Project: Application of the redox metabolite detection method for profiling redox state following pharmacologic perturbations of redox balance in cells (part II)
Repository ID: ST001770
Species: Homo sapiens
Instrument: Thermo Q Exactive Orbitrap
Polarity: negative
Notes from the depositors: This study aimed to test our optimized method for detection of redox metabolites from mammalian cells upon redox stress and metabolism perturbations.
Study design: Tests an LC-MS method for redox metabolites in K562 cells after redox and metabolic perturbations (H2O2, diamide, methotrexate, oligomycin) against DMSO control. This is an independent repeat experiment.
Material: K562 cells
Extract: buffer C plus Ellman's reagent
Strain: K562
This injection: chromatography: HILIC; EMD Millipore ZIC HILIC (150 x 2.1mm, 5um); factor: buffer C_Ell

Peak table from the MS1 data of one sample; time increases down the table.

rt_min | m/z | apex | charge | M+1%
3.71 | 340.963 | 1.7e5 | - | -
3.71 | 274.954 | 1.3e5 | - | -
3.74 | 844.898 | 1.1e6 | - | -
3.74 | 91.022 | 8.5e5 | - | -
3.74 | 108.995 | 7.5e5 | - | -
3.74 | 155.963 | 6.4e5 | - | -
3.74 | 95.014 | 4.3e5 | - | -
3.74 | 144.959 | 3.9e5 | - | -
3.74 | 427.172 | 3.0e5 | - | -
3.74 | 80.980 | 2.7e5 | - | -
3.74 | 233.155 | 1.8e5 | - | -
3.78 | 333.092 | 1.1e6 | - | -
3.78 | 302.967 | 8.6e5 | - | -
3.78 | 166.051 | 6.3e5 | - | -
3.78 | 383.951 | 4.9e5 | - | -
3.78 | 291.950 | 4.9e5 | - | -
3.81 | 139.964 | 8.8e5 | - | -
3.85 | 153.986 | 4.6e5 | - | -
3.89 | 290.105 | 1.1e6 | - | -
3.89 | 111.020 | 8.2e5 | - | -
3.89 | 352.982 | 8.1e5 | - | -
3.96 | 138.968 | 1.1e6 | - | -
3.99 | 258.016 | 1.1e6 | - | -
3.99 | 184.023 | 1.0e6 | - | -
3.99 | 395.030 | 9.8e5 | - | -
3.99 | 235.977 | 7.5e5 | - | -
4.03 | 394.877 | 1.1e6 | - | -
4.06 | 233.986 | 9.3e5 | - | -
4.10 | 260.002 | 8.6e5 | - | -
4.38 | 233.986 | 1.1e6 | - | -
4.61 | 396.040 | 5.0e5 | - | -
4.75 | 685.205 | 5.3e5 | - | -
4.77 | 262.977 | 1.1e6 | - | -
4.80 | 625.952 | 4.1e5 | - | -
4.84 | 258.027 | 7.7e5 | - | -
4.84 | 229.998 | 5.4e5 | - | -
4.84 | 278.984 | 5.3e5 | - | -
4.84 | 394.762 | 5.2e5 | - | -
4.84 | 258.020 | 3.9e5 | - | -
4.86 | 255.233 | 9.5e5 | - | -
4.86 | 395.039 | 4.6e5 | - | -
4.87 | 382.965 | 7.2e5 | - | -
4.87 | 795.942 | 6.1e5 | - | -
4.87 | 293.176 | 5.2e5 | - | -
4.91 | 197.977 | 7.8e5 | - | -
4.91 | 325.185 | 7.6e5 | - | -
4.91 | 395.016 | 6.1e5 | - | -
4.91 | 322.989 | 5.3e5 | - | -
4.91 | 124.987 | 5.1e5 | - | -
4.91 | 88.107 | 3.2e5 | - | -
4.95 | 323.981 | 4.0e5 | - | -
4.98 | 311.169 | 7.3e5 | - | -
4.98 | 394.755 | 6.8e5 | - | -
4.98 | 834.905 | 5.3e5 | - | -
4.98 | 257.869 | 5.1e5 | - | -
4.98 | 307.004 | 4.5e5 | - | -
4.98 | 196.029 | 3.5e5 | - | -
4.98 | 197.481 | 3.5e5 | - | -
4.98 | 395.031 | 3.4e5 | - | -
4.98 | 372.957 | 3.2e5 | - | -
4.98 | 259.963 | 3.0e5 | - | -
4.98 | 530.018 | 2.9e5 | - | -
5.02 | 231.012 | 4.9e5 | - | -
5.02 | 244.008 | 4.0e5 | - | -
5.02 | 274.006 | 3.6e5 | - | -
5.02 | 592.002 | 2.9e5 | - | -
5.02 | 278.983 | 2.9e5 | - | -
5.02 | 261.989 | 2.6e5 | - | -
5.05 | 95.014 | 8.1e5 | - | -
5.05 | 220.008 | 2.7e5 | - | -
5.05 | 606.054 | 2.2e5 | - | -
5.09 | 158.998 | 4.8e5 | - | -
5.09 | 395.023 | 3.4e5 | - | -
5.09 | 256.237 | 2.0e5 | - | -
5.12 | 196.041 | 5.9e5 | - | -
5.12 | 180.993 | 5.9e5 | - | -
5.12 | 122.001 | 5.8e5 | - | -
5.12 | 171.139 | 3.5e5 | - | -
5.12 | 173.007 | 3.1e5 | - | -
5.12 | 101.061 | 2.7e5 | - | -
5.12 | 256.974 | 2.4e5 | - | -
5.12 | 246.024 | 1.7e5 | - | -
5.14 | 316.040 | 4.6e5 | - | -
5.16 | 103.040 | 1.2e6 | - | -
5.16 | 281.249 | 1.1e6 | - | -
5.16 | 91.040 | 7.3e5 | - | -
5.16 | 187.022 | 5.2e5 | - | -
5.16 | 214.010 | 4.8e5 | - | -
5.16 | 228.001 | 3.6e5 | - | -
5.16 | 199.023 | 2.8e5 | - | -
5.16 | 395.056 | 2.5e5 | - | -
5.19 | 91.022 | 9.5e5 | - | -
5.19 | 362.970 | 5.0e5 | - | -
5.19 | 199.171 | 4.1e5 | - | -
5.19 | 73.030 | 4.0e5 | - | -
5.19 | 100.986 | 3.7e5 | - | -
5.19 | 820.577 | 2.9e5 | - | -
5.19 | 87.045 | 2.7e5 | - | -
5.19 | 395.023 | 2.1e5 | - | -
5.19 | 227.998 | 1.8e5 | - | -
5.19 | 235.171 | 1.7e5 | - | -
5.19 | 328.046 | 1.6e5 | - | -
5.23 | 81.046 | 5.1e5 | - | -
5.23 | 834.906 | 3.7e5 | - | -
5.23 | 171.103 | 3.5e5 | - | -
5.23 | 272.999 | 1.8e5 | - | -
5.23 | 256.237 | 1.7e5 | - | -
5.23 | 241.217 | 1.6e5 | - | -
5.23 | 366.996 | 1.5e5 | - | -
5.27 | 84.332 | 5.4e5 | - | -
5.27 | 84.331 | 4.1e5 | - | -
5.27 | 227.202 | 3.8e5 | - | -
5.27 | 729.999 | 3.6e5 | - | -
5.27 | 80.965 | 3.2e5 | - | -
5.27 | 286.920 | 2.7e5 | - | -
5.27 | 282.252 | 2.5e5 | - | -
5.27 | 463.921 | 1.8e5 | - | -
5.27 | 105.046 | 1.7e5 | - | -
5.27 | 594.980 | 1.5e5 | - | -
5.27 | 396.935 | 1.3e5 | - | -
5.27 | 422.230 | 1.2e5 | - | -
5.27 | 297.047 | 1.2e5 | - | -
5.27 | 342.599 | 1.2e5 | - | -
5.27 | 333.019 | 9.5e4 | - | -
5.28 | 366.003 | 1.2e5 | - | -
5.30 | 780.953 | 8.9e5 | - | -
5.30 | 233.155 | 2.1e5 | - | -
5.30 | 238.128 | 1.5e5 | - | -
5.30 | 178.992 | 1.4e5 | - | -
5.30 | 248.002 | 1.4e5 | - | -
5.30 | 626.954 | 1.0e5 | - | -
5.30 | 293.024 | 9.7e4 | - | -
5.34 | 130.082 | 7.6e5 | - | -
5.34 | 130.092 | 5.5e5 | - | -
5.34 | 462.919 | 5.3e5 | - | -
5.34 | 80.780 | 2.9e5 | - | -
5.34 | 425.989 | 2.8e5 | - | -
5.34 | 275.029 | 2.5e5 | - | -
5.34 | 80.779 | 2.5e5 | - | -
5.34 | 148.994 | 1.9e5 | - | -
5.34 | 382.966 | 1.2e5 | - | -
5.34 | 574.082 | 9.4e4 | - | -
5.36 | 283.264 | 3.6e5 | - | -
5.36 | 336.328 | 1.0e5 | - | -
5.37 | 147.030 | 4.9e5 | - | -
5.37 | 555.022 | 4.8e5 | - | -
5.37 | 781.955 | 3.9e5 | - | -
5.37 | 593.978 | 2.4e5 | - | -
5.37 | 76.970 | 2.2e5 | - | -
5.37 | 294.994 | 1.2e5 | - | -
5.37 | 326.188 | 1.2e5 | - | -
5.37 | 250.145 | 9.6e4 | - | -
5.37 | 675.172 | 9.4e4 | - | -
5.39 | 351.012 | 3.2e5 | - | -
5.41 | 384.976 | 1.1e6 | - | -
5.41 | 586.994 | 6.2e5 | 1 | 26
5.41 | 802.934 | 4.4e5 | - | -
5.41 | 263.023 | 3.2e5 | - | -
5.41 | 118.005 | 2.2e5 | - | -
5.41 | 459.327 | 1.7e5 | - | -
5.41 | 378.971 | 1.6e5 | - | -
5.41 | 108.004 | 1.3e5 | - | -
5.41 | 264.161 | 1.2e5 | - | -
5.41 | 244.974 | 1.2e5 | - | -
5.41 | 531.943 | 1.0e5 | - | -
5.41 | 289.030 | 8.0e4 | - | -
5.44 | 417.951 | 3.3e5 | - | -
5.44 | 260.987 | 3.2e5 | - | -
5.44 | 265.058 | 1.2e5 | - | -
5.44 | 496.888 | 1.0e5 | - | -
5.44 | 395.178 | 1.0e5 | - | -
5.44 | 284.268 | 7.8e4 | - | -
5.44 | 261.010 | 7.5e4 | - | -
5.44 | 292.192 | 7.5e4 | - | -
5.48 | 257.089 | 2.5e5 | - | -
5.48 | 245.030 | 2.1e5 | - | -
5.48 | 342.599 | 2.1e5 | - | -
5.48 | 427.941 | 1.6e5 | - | -
5.48 | 343.968 | 1.5e5 | - | -
5.48 | 337.014 | 1.5e5 | - | -
5.48 | 551.042 | 1.4e5 | - | -
5.48 | 238.128 | 1.3e5 | - | -
5.48 | 322.687 | 1.2e5 | - | -
5.48 | 265.148 | 9.4e4 | - | -
5.48 | 297.883 | 7.9e4 | - | -
5.50 | 583.016 | 2.2e5 | - | -
5.51 | 556.025 | 1.4e5 | - | -
5.51 | 288.041 | 1.3e5 | - | -
5.51 | 297.244 | 1.1e5 | - | -
5.51 | 229.959 | 9.6e4 | - | -
5.51 | 223.029 | 8.2e4 | - | -
5.51 | 230.020 | 8.0e4 | - | -
5.51 | 290.013 | 7.6e4 | - | -
5.51 | 460.971 | 7.5e4 | - | -
5.55 | 235.170 | 1.0e5 | - | -
5.59 | 89.015 | 9.7e5 | - | -
5.59 | 221.013 | 6.7e5 | - | -
5.59 | 394.931 | 2.3e5 | - | -
5.59 | 424.968 | 2.0e5 | - | -
5.59 | 297.153 | 1.8e5 | - | -
